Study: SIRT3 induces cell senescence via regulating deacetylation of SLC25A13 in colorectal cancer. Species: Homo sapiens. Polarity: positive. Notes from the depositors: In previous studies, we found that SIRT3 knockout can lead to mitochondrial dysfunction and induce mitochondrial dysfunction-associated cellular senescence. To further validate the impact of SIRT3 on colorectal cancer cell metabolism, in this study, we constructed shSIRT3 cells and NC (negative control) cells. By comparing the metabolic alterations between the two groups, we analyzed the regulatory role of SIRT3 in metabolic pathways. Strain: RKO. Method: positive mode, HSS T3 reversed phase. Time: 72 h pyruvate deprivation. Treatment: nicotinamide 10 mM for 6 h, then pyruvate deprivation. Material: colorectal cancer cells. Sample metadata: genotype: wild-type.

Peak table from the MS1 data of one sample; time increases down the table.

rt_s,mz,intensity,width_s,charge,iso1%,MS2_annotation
281,99.0805,1.2e7,11,-,-,
283,127.0386,1.1e7,80,-,-,C6H7O3+
283,145.0489,8.8e6,13,-,-,C6H9O4+
283,123.0550,8.1e6,35,-,-,
288,84.0811,4.6e7,12,-,-,
289,89.0599,2.1e7,22,-,-,
291,145.0489,8.4e6,9,-,-,C6H9O4+
291,130.0495,6.7e6,9,-,-,
294,166.0717,1.9e7,10,1,6,C6H8N5O+
294,99.0805,1.2e7,28,-,-,
294,115.1116,1.1e7,6,-,-,
301,145.0489,8.0e6,4,-,-,C6H9O4+
304,89.0599,1.9e7,13,-,-,
305,115.1116,1.1e7,22,-,-,
305,145.0489,7.3e6,6,-,-,C6H9O4+
306,84.0811,4.3e7,21,-,-,
306,320.0895,1.3e7,8,1,13,
308,89.0600,1.9e7,6,-,-,
310,113.0344,6.9e6,50,-,-,Uracil; C4H4N2O2 [M+H]+
322,145.0489,7.9e6,14,-,-,C6H9O4+
322,123.0550,7.8e6,18,-,-,C6H7N2O+
324,127.0498,9.3e6,22,1,6,C5H7N2O2+
326,218.1377,1.4e7,15,1,11,
326,99.0805,1.2e7,11,-,-,
327,115.1116,1.1e7,17,-,-,
327,130.0494,6.7e6,31,-,-,
330,99.0805,1.1e7,6,-,-,
332,145.0489,8.9e6,9,-,-,C6H9O4+
332,130.0494,6.4e6,4,-,-,
332,84.0447,6.7e6,10,-,-,
334,84.0810,4.2e7,8,-,-,
337,130.0494,6.7e6,10,-,-,
337,332.5601,6.7e6,21,2,22,
337,84.0447,6.3e6,8,-,-,
338,123.0550,7.9e6,5,-,-,
340,99.0805,1.2e7,14,1,7,
341,89.0599,1.9e7,13,-,-,
341,115.1116,1.1e7,4,-,-,
341,123.0550,7.8e6,32,-,-,
341,145.0489,6.9e6,5,-,-,C6H9O4+
346,115.1116,1.1e7,9,-,-,
346,130.0494,7.4e6,9,-,-,
346,84.0447,6.7e6,5,-,-,
347,84.0811,4.5e7,13,-,-,
350,145.0489,8.4e6,9,-,-,C6H9O4+
353,89.0600,1.6e7,5,-,-,
355,84.0811,3.8e7,4,-,-,
355,145.0489,7.9e6,9,-,-,C6H9O4+
359,130.0494,7.1e6,9,-,-,
361,307.0818,3.6e8,14,2,25,
361,613.1564,5.3e7,12,1,24,
361,84.0811,3.6e7,5,-,-,
361,308.0799,2.6e7,14,2,26,
365,152.0561,6.5e6,9,-,-,C5H6N5O+
369,84.0811,4.2e7,4,-,-,
369,127.0386,8.7e6,10,-,-,C6H7O3+
369,115.1116,1.2e7,14,-,-,
369,99.0805,1.2e7,12,-,-,
369,152.0560,6.4e6,13,-,-,C5H6N5O+
372,127.0386,9.3e6,121,-,-,C6H7O3+
373,99.0805,1.2e7,14,-,-,
373,115.1116,1.1e7,5,-,-,
377,145.0489,7.7e6,15,-,-,C6H9O4+
378,89.0599,1.9e7,6,-,-,
383,84.0811,4.1e7,5,-,-,
384,89.0599,2.2e7,11,-,-,
394,84.0811,4.6e7,3,-,-,
396,84.0811,4.6e7,9,-,-,
399,145.0489,7.7e6,68,-,-,C6H9O4+
399,123.0550,6.9e6,162,-,-,C6H7N2O+
403,89.0599,2.2e7,13,-,-,
403,152.0561,2.1e7,14,1,5,C5H6N5O+
404,284.0976,7.5e6,14,1,11,C10H14N5O5+
405,115.1116,1.2e7,48,-,-,
406,84.0811,5.4e7,14,-,-,
406,99.0805,1.3e7,39,-,-,
418,84.0811,4.9e7,9,-,-,
420,89.0599,2.2e7,9,-,-,
425,89.0599,2.2e7,3,-,-,
426,81.0702,6.5e6,248,-,-,
428,115.1116,1.3e7,8,-,-,
430,84.0811,4.9e7,4,-,-,
430,113.0344,6.9e6,108,1,5,
430,130.0495,6.8e6,71,-,-,
432,84.0810,5.3e7,4,1,7,
433,99.0805,1.3e7,57,-,-,
446,89.0600,2.0e7,5,-,-,
451,84.0811,4.8e7,3,-,-,
452,89.0599,2.4e7,9,-,-,
456,89.0599,2.4e7,12,-,-,
456,75.0445,1.4e7,198,-,-,
467,89.0599,2.4e7,13,-,-,
470,84.0811,5.3e7,26,-,-,
471,145.0490,6.9e6,23,-,-,C6H9O4+
473,141.9581,2.0e7,4,1,3,
473,159.9685,1.2e7,4,-,-,
473,113.9635,1.1e7,4,-,-,
473,90.9479,8.1e6,5,-,-,
474,182.9845,1.3e7,4,1,6,
476,89.0599,2.5e7,7,-,-,
476,101.0961,6.3e6,241,-,-,
477,130.0495,8.7e6,44,-,-,
479,84.0811,5.4e7,19,-,-,
481,137.0453,5.4e8,4,1,5,
481,284.0976,4.2e8,3,1,11,
481,269.0868,1.6e8,3,1,12,C10H12N4O5 [M+H]+
481,268.1028,6.8e7,4,1,11,
481,224.1271,3.3e7,4,1,12,
481,245.0906,2.0e7,3,2,18,
481,238.0829,1.3e7,3,2,19,
481,138.0424,8.7e6,3,-,-,
481,236.0728,7.7e6,3,-,-,
481,136.0613,7.2e6,5,-,-,
481,246.5634,7.1e6,3,2,22,
482,152.0561,3.1e8,3,1,5,C5H6N5O+
482,537.1666,4.5e7,3,1,23,C20H25N8O10+
482,552.1773,4.0e7,3,1,26,
482,310.1746,2.1e7,5,1,16,
482,194.1168,1.7e7,4,-,-,
482,180.0872,1.4e7,3,1,9,
482,536.1825,1.2e7,3,1,24,
482,521.1717,1.2e7,3,1,23,
482,499.1142,1.2e7,4,1,21,
482,224.0768,1.1e7,4,-,-,C8H10N5O3+
482,567.1879,1.0e7,3,-,-,C20H27N10O10+
482,348.0687,7.0e6,3,-,-,
482,485.2333,6.9e6,3,1,18,
482,252.1080,6.9e6,3,-,-,
482,153.0401,6.6e6,4,-,-,
483,298.1132,2.1e7,4,1,13,
483,232.1282,7.7e6,3,-,-,C9H18N3O4+
484,250.0923,2.4e7,3,-,-,C10H12N5O3+
484,122.0962,1.7e7,4,1,8,C8H12N+
484,138.0908,1.2e7,3,-,-,
484,380.1467,2.5e7,4,1,14,
484,332.5879,1.4e7,3,2,25,
484,243.1818,9.0e6,5,2,34,
484,378.1311,8.5e6,4,-,-,
485,127.0498,1.3e7,3,-,-,Thymine; C5H6N2O2 [M+H]+
485,664.1684,1.3e7,3,1,23,
486,166.0855,2.2e9,4,1,10,C9H12NO2+
486,120.0805,1.3e9,4,1,4,C8H10N+
486,103.0542,1.1e8,4,1,10,
486,121.0838,1.1e8,3,1,4,
486,131.0487,2.0e7,4,-,-,C9H7O+
486,312.1286,1.8e7,3,-,-,
486,107.0491,1.5e7,3,-,-,
486,149.0591,1.3e7,4,1,10,
486,91.0543,1.1e7,4,-,-,
486,167.0827,9.1e6,3,-,-,
486,80.0498,7.1e6,141,-,-,
486,184.1072,6.6e6,3,-,-,C8H14N3O2+
486,95.0493,6.6e6,3,-,-,
487,302.1947,3.2e7,3,1,19,
487,256.8492,7.5e6,4,3,44,
488,223.1067,1.2e7,3,-,-,
488,470.7202,9.0e6,3,2,46,
488,187.1433,6.9e6,3,-,-,
489,293.1894,1.1e7,5,2,34,
489,290.1877,7.8e6,4,3,45,
489,195.1219,7.0e6,6,-,-,
489,618.0705,6.5e6,3,-,-,
490,220.1170,5.5e8,3,1,10,pantothenic acid; C9H17NO5 [M+H]+
490,232.1533,4.2e7,3,1,11,C11H22NO4+
490,247.1277,3.5e7,5,1,11,
490,242.0988,3.2e7,3,1,9,
490,202.1065,1.6e7,3,1,9,C9H16NO4+
490,474.1712,1.6e7,3,1,21,
490,318.1644,1.1e7,3,1,12,C13H24N3O6+
490,392.1467,1.1e7,3,1,16,
490,112.0756,9.7e6,3,-,-,C6H10NO+
490,706.0792,8.3e6,3,-,-,
490,184.0961,7.4e6,3,-,-,C9H14NO3+
490,461.2085,7.2e6,3,-,-,C18H34N2NaO10+
490,706.2224,6.5e6,3,-,-,
490,705.9361,6.1e6,3,-,-,
491,413.1396,8.3e6,4,1,16,N6-Threonylcarbamoyladenosine; C15H20N6O8 [M+H]+
491,146.1170,8.1e6,4,-,-,C7H16NO2+
491,229.1537,7.2e6,4,1,12,
491,323.5264,6.8e6,3,-,-,
492,294.8597,9.1e6,4,3,52,
493,300.1977,1.3e7,5,2,34,
493,239.1478,7.7e6,4,1,9,C10H23O6+
495,205.0963,3.0e8,4,1,12,
495,188.0699,2.8e8,4,1,12,
495,146.0595,1.6e7,4,1,9,
495,281.1119,1.2e7,4,1,16,Asp-Phe; C13H16N2O5 [M+H]+
495,159.0911,1.0e7,4,1,11,C10H11N2+
495,118.0649,9.6e6,4,1,11,C8H8N+
495,144.0802,8.4e6,4,1,8,
495,132.0803,6.2e6,4,-,-,C9H10N+
496,261.1434,3.4e7,4,1,12,gamma-Glutamylleucine; C11H20N2O5 [M+H]+
498,316.2105,3.0e7,5,1,17,C16H30NO5+
498,350.2052,7.6e6,4,2,37,
499,246.1690,1.2e7,6,1,14,
501,130.1587,7.9e6,4,1,10,
502,84.0811,3.7e7,21,-,-,C5H10N+
504,377.1439,2.7e7,5,1,18,Riboflavin; C17H20N4O6 [M+H]+
504,217.0963,1.3e7,5,1,13,
504,227.1744,8.4e6,4,1,12,C12H23N2O2+
506,416.2260,1.5e7,6,1,21,C20H34NO8+
509,192.0681,2.7e7,4,1,7,C7H14NO3S+
509,144.0650,1.3e7,5,1,5,
510,159.0646,6.1e6,5,1,7,
512,114.0912,3.0e7,5,1,7,
514,84.0811,2.8e7,8,-,-,C5H10N+
515,335.1044,1.1e7,5,1,18,Penicillin G; C16H18N2O4S [M+H]+
523,84.0811,3.0e7,9,-,-,C5H10N+
527,149.0228,1.3e7,8,1,9,
528,430.2417,5.3e7,5,1,23,C21H36NO8+
528,84.0810,2.6e7,4,-,-,C5H10N+
530,84.0811,2.7e7,16,-,-,C5H10N+
539,112.0755,3.9e7,5,1,6,C6H10NO+
540,84.0810,3.3e7,15,-,-,
540,194.0803,9.7e6,5,1,11,Phenylacetylglycine; C10H11NO3 [M+H]+
544,218.2105,2.3e7,5,1,13,
554,309.1252,1.6e7,5,1,17,C15H21N2O3S+
557,84.0811,2.7e7,13,-,-,C5H10N+
558,410.1359,6.9e6,5,1,19,C18H24N3O6S+
564,353.1148,7.6e7,7,1,18,
564,331.2033,3.3e7,6,1,17,C16H31N2O3S+
564,166.1054,8.7e6,6,2,18,
567,243.0865,6.1e6,5,1,13,lumichrome; C12H10N4O2 [M+H]+
580,246.2416,1.6e8,5,1,15,C14H32NO2+
581,83.0607,1.8e7,88,-,-,
582,202.2156,1.7e7,5,1,12,
585,262.2364,1.3e7,4,1,15,
599,355.0616,7.2e6,24,1,22,
603,171.1484,5.9e7,6,1,9,C9H19N2O+
606,84.0810,3.2e7,49,-,-,C5H10N+
609,216.1948,7.6e6,5,1,13,C12H26NO2+
610,110.0199,9.6e6,80,-,-,
613,274.2726,1.4e9,5,1,17,
615,318.2986,2.4e7,5,1,23,
616,230.2468,1.6e8,5,1,15,
617,290.2675,8.9e7,5,1,16,C16H36NO3+
618,186.2208,7.6e6,5,1,12,
620,84.0810,3.3e7,12,-,-,C5H10N+
621,335.1042,3.5e7,6,1,17,Penicillin G; C16H18N2O4S [M+H]+
621,272.2570,3.2e7,5,1,16,C16H34NO2+
621,357.0860,8.6e6,6,1,17,
622,160.0420,2.7e7,6,1,7,
622,176.0698,1.7e7,5,1,11,C10H10NO2+
623,438.2957,2.9e7,52,1,24,LPE O-16:1; C21H44NO6P [M+H]+
623,480.3062,7.6e6,77,-,-,LPE 18:1; C23H46NO7P [M+H]+
624,226.1790,5.4e7,5,1,14,C13H24NO2+
624,244.1895,4.9e7,5,1,14,C13H26NO3+
624,266.1713,1.7e7,5,1,14,C13H25NNaO3+
625,244.2623,8.4e6,8,1,19,
626,200.2363,1.2e7,5,1,14,C13H30N+
627,83.0607,1.9e7,15,-,-,
627,258.2778,6.9e6,5,1,18,
628,288.2882,3.0e7,6,1,20,
630,250.1107,6.1e6,5,1,11,
631,214.2518,9.0e6,6,1,15,
634,298.2724,1.3e7,5,1,19,
635,246.1510,9.8e6,13,1,12,C12H24NO2S+
639,119.0852,6.8e6,5,1,10,
639,243.2055,6.5e6,5,1,15,C13H27N2O2+
640,111.0201,1.4e7,44,-,-,
641,445.1833,7.1e6,6,1,24,C24H29O8+
642,302.3037,4.7e8,5,1,20,
643,346.3297,6.5e6,5,1,23,
644,258.2778,5.0e7,5,1,17,
645,318.2986,2.4e7,5,1,19,
647,496.3376,1.7e8,24,1,26,LPC 16:0; C24H50NO7P [M+H]+
647,84.0810,3.1e7,25,-,-,C5H10N+
648,518.3193,7.8e6,13,1,26,LPC 16:0; C24H50NO7P [M+Na]+
650,163.0382,1.0e7,6,1,9,
651,300.2882,3.5e7,5,1,20,
652,83.0606,3.2e7,20,-,-,
652,282.2777,2.2e7,9,1,21,
656,84.0810,2.8e7,12,-,-,C5H10N+
657,236.1400,1.3e7,5,1,12,
658,304.2983,3.3e8,4,1,22,C21H38N [M]+
660,187.1255,4.4e7,5,1,9,
660,199.1796,4.2e7,5,1,11,C11H23N2O+
660,203.1203,8.2e6,5,1,10,
661,149.0227,1.4e7,6,1,9,
661,154.9895,7.6e6,110,-,-,
661,352.3051,7.1e6,5,1,19,
662,228.1947,5.9e7,6,1,15,C13H26NO2+
662,250.1764,1.1e7,6,1,14,
663,464.3115,4.3e7,22,1,26,
666,330.3348,1.4e8,5,1,22,C20H44NO2+
666,524.3690,6.9e6,29,1,33,
668,286.3089,1.2e7,5,1,19,
668,346.3297,6.6e6,5,1,23,
669,111.0201,1.8e7,36,-,-,
669,466.2907,8.7e6,6,1,26,
672,356.3504,4.2e7,6,1,25,
676,255.1577,1.5e7,5,1,15,C14H23O4+
676,400.3400,9.3e6,5,1,25,C23H46NO4+
676,112.0178,7.0e6,83,-,-,
677,332.3294,1.5e8,4,1,25,C23H42N [M]+
677,307.2615,1.2e7,12,1,19,
678,522.3533,1.4e8,18,1,29,LPC 18:1; C26H52NO7P [M+H]+
678,84.0810,3.1e7,8,1,7,
678,225.1950,2.1e7,5,1,16,C13H24N2O [M+H]+
680,544.3347,9.0e6,15,1,28,LPC 18:1; C26H52NO7P [M+Na]+
683,84.0811,2.6e7,6,-,-,
683,297.1317,1.4e7,5,1,16,C15H21O6+
683,431.2042,6.2e6,5,1,28,C24H31O7+
686,358.3661,3.4e7,4,1,24,
687,480.3425,6.6e6,17,1,25,C24H51NO6P+
690,83.0607,3.0e7,6,-,-,
690,84.0811,2.7e7,5,-,-,
691,468.3064,3.9e7,5,1,23,LPC 14:0; C22H46NO7P [M+H]+
691,147.0910,1.6e7,103,-,-,C9H11N2+
692,357.2981,1.7e7,5,1,21,C21H41O4+
692,339.2876,6.1e6,5,1,25,C21H39O3+
692,270.3141,6.1e6,5,1,19,C18H40N+
693,327.0064,2.4e7,5,1,9,
693,154.9895,1.3e7,18,-,-,
693,331.0004,7.7e6,5,1,10,
693,98.9841,7.7e6,3,-,-,
694,426.2592,2.8e7,4,1,22,
694,297.1317,6.7e6,5,1,17,C15H21O6+
695,83.0606,3.4e7,10,1,5,
695,431.2042,7.0e6,4,1,27,C24H31O7+
697,421.3151,1.0e8,4,1,25,
697,398.2394,9.7e7,4,1,23,
697,393.2839,8.6e7,4,1,22,
697,773.4892,2.2e7,4,1,47,
697,500.2747,1.1e7,5,-,-,LPE 20:5; C25H42NO7P [M+H]+
697,768.5331,8.3e6,4,1,41,
698,376.2575,2.1e8,4,1,23,
698,490.2880,1.4e7,5,1,27,LPC 14:0; C22H46NO7P [M+Na]+
698,414.2131,8.9e6,5,-,-,
698,468.3064,3.1e8,5,1,24,
698,452.2748,2.7e7,5,1,24,LPE 16:1; C21H42NO7P [M+H]+
698,135.0798,7.9e6,3,1,8,C9H11O+
699,415.2094,3.1e8,4,1,26,
699,432.2359,6.2e7,4,1,28,
699,540.4231,2.0e7,3,1,34,
699,281.1369,8.5e6,4,1,21,C15H21O5+
699,846.4375,8.3e6,4,1,57,
699,882.5079,6.7e6,3,1,66,
700,437.1911,5.4e7,5,1,30,
700,460.2670,4.3e7,5,1,30,
700,119.0851,2.5e7,3,1,11,
700,453.1650,1.6e7,5,1,26,
700,482.3582,1.1e7,17,-,-,LPC O-16:0; C24H52NO6P [M+H]+
700,851.3929,8.3e6,4,1,58,
700,542.3213,7.8e6,5,1,36,LPC 20:5; C28H48NO7P [M+H]+
700,531.2715,6.9e6,4,1,36,
701,135.0798,7.8e6,5,1,8,C9H11O+
703,215.1566,1.4e7,4,1,9,
704,195.1371,7.7e6,4,-,-,
705,154.9895,1.3e7,8,1,3,
705,518.3218,1.0e7,11,-,-,LPC 18:3; C26H48NO7P [M+H]+
706,452.2751,1.9e8,4,1,23,LPE 16:1; C21H42NO7P [M+H]+
706,474.2568,6.7e6,5,1,23,
707,410.2643,8.8e6,5,1,22,
712,494.3219,4.4e8,7,1,26,
712,987.6359,7.7e6,5,1,56,
713,516.3036,4.2e7,6,1,27,
713,274.6238,1.7e7,6,2,28,
714,243.2545,8.9e6,6,2,32,
715,526.2905,4.6e7,4,1,29,LPE 22:6; C27H44NO7P [M+H]+
716,154.9895,1.2e7,7,-,-,
719,502.2905,7.3e7,4,1,29,
719,407.3835,8.9e6,4,1,29,
720,520.3373,1.5e7,6,1,33,LPC 18:2; C26H50NO7P [M+H]+
721,478.2906,4.2e7,6,1,26,
721,568.3369,2.7e7,6,1,36,LPC 22:6; C30H50NO7P [M+H]+
721,568.4541,1.4e7,4,1,33,
723,174.1269,1.4e7,4,1,13,
725,98.5121,1.2e7,10,-,-,
726,110.0199,6.9e7,10,-,-,
726,544.3371,1.8e7,7,1,31,LPC 20:4; C28H50NO7P [M+H]+
726,154.9895,1.8e7,11,1,4,
727,528.3059,1.5e7,4,1,33,LPE 22:5; C27H46NO7P [M+H]+
728,482.3220,7.7e7,13,1,26,
729,466.2906,2.5e7,5,1,25,
729,111.0201,1.7e7,14,-,-,
729,112.0178,7.1e6,13,-,-,
730,520.3374,6.9e7,8,1,30,LPC 18:2; C26H50NO7P [M+H]+
731,200.1999,1.2e8,3,1,12,C12H26NO+
731,241.2261,6.3e6,3,-,-,C14H29N2O+
732,760.5811,1.5e8,13,1,48,PC 34:1; C42H82NO8P [M+H]+
732,147.0910,8.9e7,8,-,-,C9H11N2+
732,732.5499,7.0e7,13,1,45,
732,786.5963,5.5e7,18,1,48,PC 36:2; C44H84NO8P [M+H]+
732,454.2905,4.9e7,5,1,24,LPE 16:0; C21H44NO7P [M+H]+
732,758.5652,4.4e7,14,1,50,PC 34:2; C42H80NO8P [M+H]+
732,734.5646,2.9e7,14,1,39,
732,718.5703,2.4e7,12,1,43,PC O-32:1; C40H80NO7P [M+H]+
732,784.5805,1.6e7,12,1,50,
732,706.5343,1.4e7,13,1,45,PC 30:0; C38H76NO8P [M+H]+
732,84.0810,1.2e7,3,-,-,
732,730.5343,1.1e7,12,1,40,PC 32:2; C40H76NO8P [M+H]+
732,744.5492,9.7e6,17,1,51,
732,424.2799,9.4e6,5,1,23,
732,746.5644,9.2e6,14,1,45,
732,724.5234,7.3e6,13,1,39,
732,704.5190,7.1e6,13,1,42,PC 30:1; C38H74NO8P [M+H]+
732,750.5380,7.0e6,12,1,39,C43H77NO7P+
732,718.5344,6.8e6,12,1,42,
732,794.6002,6.4e6,13,1,56,PC O-38:5; C46H84NO7P [M+H]+
